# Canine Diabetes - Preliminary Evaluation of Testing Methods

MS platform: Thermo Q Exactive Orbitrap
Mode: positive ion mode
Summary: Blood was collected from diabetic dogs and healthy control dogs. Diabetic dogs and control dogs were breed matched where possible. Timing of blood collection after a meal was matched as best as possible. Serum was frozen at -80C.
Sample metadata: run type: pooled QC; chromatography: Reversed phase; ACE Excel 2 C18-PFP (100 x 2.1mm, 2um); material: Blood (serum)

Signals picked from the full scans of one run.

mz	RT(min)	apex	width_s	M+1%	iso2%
143.1064	9.69	2.3e5	3	-	-
233.1741	9.70	3.2e5	4	17	-
264.1576	9.70	2.9e5	2	17	-
242.1744	9.70	7.9e5	2	16	-
153.0908	9.71	3.0e5	3	10	-
89.5066	9.72	1.3e6	2	-	-
82.0221	9.72	5.7e5	5	-	-
146.0598	9.72	5.0e5	2	-	-
147.0620	9.72	3.6e5	4	-	-
70.0125	9.73	7.6e5	6	-	-
155.1063	9.73	6.5e5	3	13	-
82.5371	9.73	3.4e5	2	-	-
90.5068	9.73	3.2e5	3	-	-
83.5168	9.73	2.3e5	2	-	-
97.5144	9.73	2.7e5	22	-	-
82.0221	9.74	6.1e5	1	-	-
92.5223	9.74	3.9e5	5	-	-
102.0070	9.74	3.1e5	3	-	-
83.5168	9.74	2.5e5	3	-	-
245.1377	9.74	2.3e5	2	-	-
249.1090	9.75	5.9e5	2	14	-
233.0778	9.75	7.0e5	2	12	-
152.1067	9.75	3.1e5	2	11	-
272.1847	9.75	2.5e5	2	11	-
227.1273	9.76	5.9e5	2	14	-
244.1538	9.76	4.0e5	2	15	-
189.1117	9.76	1.3e6	2	11	-
326.1265	9.76	7.4e5	2	15	-
342.0987	9.76	3.8e5	2	20	37
181.1220	9.76	2.4e5	3	-	-
186.0768	9.76	2.4e5	2	22	-
266.1268	9.77	1.9e6	2	26	-
264.1799	9.77	1.4e6	2	15	-
89.5066	9.77	1.1e6	2	-	-
125.0960	9.77	4.8e5	2	10	-
531.2467	9.77	3.5e5	2	28	-
155.5784	9.77	3.3e5	2	26	-
537.2639	9.77	3.1e5	1	26	-
291.1172	9.77	3.0e5	2	12	-
89.5066	9.78	1.2e6	1	-	-
